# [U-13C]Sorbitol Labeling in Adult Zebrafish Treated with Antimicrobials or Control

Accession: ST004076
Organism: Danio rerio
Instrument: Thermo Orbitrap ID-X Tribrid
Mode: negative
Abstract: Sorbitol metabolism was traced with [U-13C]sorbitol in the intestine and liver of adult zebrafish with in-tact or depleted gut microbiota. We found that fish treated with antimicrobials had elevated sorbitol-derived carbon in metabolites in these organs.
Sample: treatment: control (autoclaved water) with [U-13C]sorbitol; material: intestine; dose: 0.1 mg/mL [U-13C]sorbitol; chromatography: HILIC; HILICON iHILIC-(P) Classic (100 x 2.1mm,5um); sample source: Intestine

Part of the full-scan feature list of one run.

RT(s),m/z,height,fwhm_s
286,89.032,4.0e3,2
287,210.046,1.0e4,4
287,92.034,8.4e3,4
287,88.997,4.6e3,4
288,187.042,2.6e4,6
288,384.153,1.7e4,8
288,196.030,6.8e3,11
288,135.032,5.8e3,8
288,267.065,1.1e4,7
288,267.081,7.4e3,13
289,281.051,1.2e4,13
290,268.071,1.1e4,9
290,349.077,4.0e3,11
290,135.031,7.1e3,10
290,250.075,6.6e3,16
291,196.028,9.8e3,12
291,201.038,8.6e3,13
291,268.074,7.8e3,5
291,535.155,7.5e3,8
291,498.359,5.0e3,10
291,179.058,4.5e3,13
291,186.047,4.1e3,11
291,357.106,3.4e4,8
291,179.056,7.5e3,14
291,330.070,5.4e3,12
291,164.073,5.3e3,5
291,303.050,4.9e3,13
292,92.035,1.1e4,8
292,171.029,6.8e3,15
293,186.045,6.2e3,15
294,187.042,4.1e4,9
294,143.036,6.9e3,13
294,201.040,5.4e3,11
295,210.088,1.2e4,14
295,256.029,6.9e3,10
296,171.027,1.3e4,17
296,165.077,5.5e3,3
296,182.990,1.8e4,10
296,210.090,7.5e3,15
297,158.119,3.9e3,13
297,73.030,2.5e4,7
299,123.903,6.2e3,5
299,127.004,2.2e4,3
299,160.063,7.5e3,5
299,99.009,6.2e3,4
300,236.007,6.5e3,29
300,254.016,1.3e5,24
300,305.009,1.3e4,11
301,119.035,1.5e5,2
302,99.009,4.8e3,5
302,145.015,1.3e5,8
302,130.052,2.3e4,3
302,164.068,9.7e3,5
303,160.062,1.0e5,3
303,177.041,5.3e4,7
303,147.045,4.1e4,10
303,127.004,3.5e4,7
303,147.066,8.6e3,8
303,258.146,6.1e3,8
303,226.077,5.3e3,11
303,246.075,4.6e3,12
303,273.107,4.2e3,6
303,221.093,5.8e3,10
304,125.900,4.4e3,4
305,160.062,1.1e5,5
305,226.075,9.0e3,11
305,310.115,6.1e3,10
305,212.090,1.2e4,15
305,90.029,4.5e3,3
306,260.060,4.1e3,10
306,130.076,4.2e3,7
308,212.092,7.0e3,14
308,131.085,4.2e3,7
308,130.090,5.5e4,7
308,303.127,5.1e3,10
309,284.082,1.2e4,23
309,133.051,4.6e3,10
309,351.178,4.6e3,11
310,129.020,4.1e3,12
311,146.966,3.9e4,12
311,217.005,7.6e3,6
311,68.996,7.4e3,3
311,159.030,5.9e3,8
311,99.009,5.2e3,7
311,154.052,4.5e3,4
311,100.041,7.4e3,3
311,151.041,4.4e3,3
311,266.089,4.2e3,10
311,121.029,4.0e3,20
312,132.868,9.5e3,25
312,134.895,6.3e3,20
312,125.900,1.7e4,11
312,151.040,1.1e4,8
312,114.936,8.5e3,7
312,169.017,6.0e3,10
312,279.047,5.8e3,7
312,216.053,4.8e3,9
312,270.104,4.7e3,8
313,154.051,2.2e4,7
314,216.051,1.2e4,7
314,68.996,8.9e3,7
314,199.032,6.2e3,4
314,304.151,5.3e3,10
314,279.049,4.3e3,7
314,78.959,1.0e4,4
315,269.067,8.4e3,7
315,141.020,6.2e3,33
315,399.083,1.4e4,5
315,130.084,7.2e3,3
315,416.097,4.0e3,5
316,420.128,2.7e4,7
316,120.038,1.7e4,7
316,78.959,1.1e4,3
316,114.937,9.0e3,5
316,422.144,8.4e3,6
316,284.015,5.1e3,10
316,248.975,4.0e3,8
317,391.065,7.7e3,7
317,187.110,6.8e3,4
317,125.001,6.7e3,7
317,134.865,3.9e3,10
317,281.041,6.4e3,7
318,217.003,2.3e4,11
318,238.076,1.9e4,5
318,242.035,7.7e3,6
318,75.009,5.9e3,11
318,203.103,4.3e3,12
318,282.119,4.3e3,11
318,201.025,4.1e3,10
319,123.902,5.0e4,28
320,285.095,6.8e4,7
320,222.099,5.8e4,8
320,125.900,1.7e4,4
320,187.109,1.4e4,11
320,258.075,1.2e4,8
320,152.002,8.3e3,6
320,217.083,4.5e3,6
320,353.163,3.8e3,8
321,147.066,1.8e4,5
321,201.113,3.9e3,9
322,116.036,7.7e3,4
322,320.117,4.4e3,10
323,101.025,8.9e4,5
323,189.077,9.6e3,5
323,116.035,8.9e3,5
323,308.117,8.7e3,6
323,351.178,7.3e3,10
323,301.112,5.6e3,5
323,127.077,4.8e4,5
323,258.077,4.3e3,3
324,100.040,7.6e3,12
324,243.126,4.9e3,5
324,131.084,4.8e3,11
324,189.078,4.2e3,7
324,243.124,8.2e3,5
326,191.020,4.1e4,5
326,129.020,1.7e4,6
326,348.097,5.8e3,5
326,145.014,5.5e3,7
326,209.969,9.1e3,11
326,157.125,5.2e3,3
326,199.097,5.1e3,7
326,124.988,4.1e3,5
327,226.077,3.9e3,11
327,145.051,8.9e3,7
327,100.041,6.2e3,4
327,125.991,4.9e3,9
327,209.971,3.9e3,11
328,124.995,9.1e3,12
329,101.025,9.4e4,8
329,302.100,1.9e4,9
329,317.018,7.9e3,10
329,272.972,5.9e3,8
329,270.104,5.3e3,5
329,346.082,1.1e5,9
329,272.974,4.7e3,4
330,79.957,2.5e4,8
330,120.038,1.1e4,6
330,318.102,5.3e3,11
331,101.025,7.8e4,6
331,255.985,1.0e4,6
331,181.038,7.3e3,3
331,243.081,6.3e3,9
331,116.072,5.5e3,9
331,231.124,6.1e3,7
331,112.052,5.0e3,7
332,307.035,7.0e3,7
332,94.981,6.6e4,31
332,117.020,4.4e3,4
332,105.018,4.0e3,2
332,174.958,4.0e3,5
334,121.032,6.0e4,5
334,328.045,9.9e3,7
334,184.072,6.5e3,8
334,247.093,6.2e3,9
334,181.037,3.6e4,6
334,144.030,8.8e3,10
335,221.086,6.2e3,34
335,248.975,4.5e3,10
335,150.042,5.3e4,7
335,202.072,5.3e3,7
337,121.031,7.4e4,2
337,125.900,2.0e4,16
337,187.097,1.9e4,6
337,306.102,1.2e4,9
337,281.107,4.2e3,37
337,114.936,1.4e4,8
337,100.041,7.4e3,3
338,202.121,4.0e3,4
338,220.083,1.4e5,28
338,164.073,4.0e3,4
339,322.115,1.1e5,6
339,280.104,5.0e4,34
340,270.101,1.6e4,37
340,104.021,4.4e3,9
340,102.056,1.7e4,9
340,143.108,5.2e3,48
340,256.236,4.8e3,44
341,189.041,7.8e4,3
341,151.061,4.5e4,10
341,187.109,3.1e4,8
343,179.056,1.5e5,10
343,121.031,9.3e4,13
343,96.970,1.4e4,23
343,120.035,1.1e4,16
343,160.061,6.3e3,18
343,211.082,3.8e3,8
343,189.041,1.1e5,7
343,75.009,3.3e4,10
343,105.017,2.0e4,14
343,101.061,8.7e3,23
343,180.059,4.6e3,11
344,146.046,6.0e4,7
344,202.120,2.2e4,10
344,104.021,6.1e3,14
344,76.970,4.2e3,22
345,141.020,7.2e3,8
345,243.009,6.6e3,48
345,160.935,4.1e3,24
346,114.936,1.5e4,10
346,73.030,4.8e4,39
346,162.982,2.7e4,22
346,157.123,2.7e4,31
346,99.020,6.0e3,34
347,121.031,8.0e4,8
347,125.900,2.0e4,10
347,142.051,5.9e3,23
347,156.001,5.9e3,31
347,259.068,5.7e3,8
347,371.266,4.4e3,14
348,174.956,1.9e4,24
348,264.145,5.0e3,7
348,154.062,4.1e3,5
348,259.070,3.9e3,7
349,120.038,2.3e4,12
349,202.072,6.1e3,8
349,151.043,4.2e3,24
349,141.020,7.2e3,16
349,209.023,4.8e3,8
350,182.989,1.1e5,45
350,162.982,3.0e4,11
350,123.902,6.2e4,35
350,293.176,1.2e4,61
350,116.928,6.4e3,24
350,99.009,5.1e3,12
350,156.998,4.9e3,33
350,426.162,4.5e3,11
350,169.098,4.3e3,36
351,134.866,4.4e3,30
351,123.027,4.2e3,15
352,255.233,3.4e4,42
352,147.030,9.1e3,19
352,271.064,4.9e3,7
353,119.947,4.6e3,31
353,256.060,9.1e4,23
354,131.035,8.9e3,23
354,112.052,8.0e3,7
354,215.082,7.7e3,8
354,134.894,7.0e3,12
354,100.041,4.6e3,5
355,226.996,2.9e4,16
355,228.993,7.9e3,23
355,357.251,4.2e3,4
356,147.030,1.0e4,10
356,230.046,7.3e3,10
356,244.031,4.4e3,8
356,429.136,4.1e3,7
357,305.208,3.0e4,4
357,173.009,5.0e3,20
358,158.061,9.7e3,5
359,254.015,4.1e4,21
359,114.936,1.1e4,3
359,89.025,6.8e3,8
359,236.004,5.6e3,24
359,203.085,5.4e3,9
360,248.975,4.1e3,8
360,285.085,4.1e3,12
360,87.003,4.1e3,34
361,146.966,8.2e4,43
361,141.020,9.4e3,11
362,146.082,6.2e4,4
363,193.072,5.0e4,8
363,229.048,4.7e3,10
365,158.061,1.4e4,9
365,116.935,4.5e3,6
366,121.031,2.7e4,10
366,120.038,2.7e4,18
366,147.030,5.8e3,8
366,182.049,4.8e3,5
366,115.040,4.9e3,18
367,80.917,6.6e4,4
367,78.919,6.6e4,5
367,214.065,6.3e3,8
367,226.998,8.6e3,5
367,105.017,4.4e3,16
367,248.975,4.1e3,16
368,169.851,4.7e3,4
369,78.919,7.1e4,2
369,196.059,8.1e3,8
369,171.066,4.9e3,19
369,270.947,4.0e3,11
370,80.917,1.0e5,5
373,78.919,1.1e5,7
373,124.991,2.6e4,7
373,181.036,4.8e3,11
374,212.061,4.5e3,7
374,101.025,4.3e3,4
375,128.035,1.4e4,11
375,198.076,7.5e3,6
375,212.059,4.2e3,12
376,80.917,1.3e5,6
377,198.075,1.1e4,11
377,179.057,5.9e3,4
377,283.090,5.4e3,5
377,167.853,4.7e3,8
378,270.946,7.1e3,18
378,272.944,6.3e3,25
378,78.919,1.2e5,11
378,156.992,4.2e3,5
379,116.075,8.6e3,15
379,140.919,5.7e3,19
380,80.917,1.3e5,2
381,142.917,6.5e3,17
381,121.031,1.9e4,4
381,178.815,5.5e3,38
381,171.847,4.1e3,25
382,80.917,1.1e5,5
382,169.849,1.9e4,22
382,120.038,1.9e4,4
382,167.851,1.1e4,27
383,322.114,1.7e4,13
384,284.062,6.8e3,18
385,118.993,9.3e3,62
385,302.007,6.8e3,10
385,222.071,4.0e3,6
385,80.917,8.2e4,4
385,78.919,7.7e4,3
387,121.031,1.9e4,6
387,144.066,6.2e3,9
387,134.028,4.2e3,9
387,283.079,6.5e4,9
387,300.009,7.1e3,13
388,280.103,7.1e3,10
388,259.068,6.9e3,11
388,173.093,4.6e3,8
389,256.059,8.3e3,12
390,157.123,2.5e4,53
390,220.082,6.3e3,10
390,189.040,2.9e4,14
390,318.002,6.8e3,16
390,112.999,6.1e3,59
391,248.150,2.9e4,10
391,115.040,4.5e3,50
392,202.079,7.3e3,47
392,222.071,5.7e3,2
392,174.113,4.0e3,12
392,112.052,1.2e4,95
392,146.046,9.8e3,15
392,112.999,7.0e3,16
393,121.029,5.6e3,14
393,68.996,3.1e4,46
393,142.020,1.7e4,50
393,316.003,6.5e3,16
393,111.020,4.1e3,45
394,121.031,1.5e4,7
394,83.025,1.1e4,68
395,120.038,2.6e4,14
395,296.099,1.3e4,22
396,114.936,1.9e4,45
396,129.056,5.9e3,47
396,88.004,4.6e3,37
396,75.009,9.9e3,14
398,236.078,1.1e5,19
398,125.900,2.6e4,21
398,121.031,1.1e4,5
398,141.020,9.8e3,19
398,248.973,7.5e3,47
398,99.020,4.3e3,7
399,272.054,5.8e4,11
399,217.003,4.5e4,47
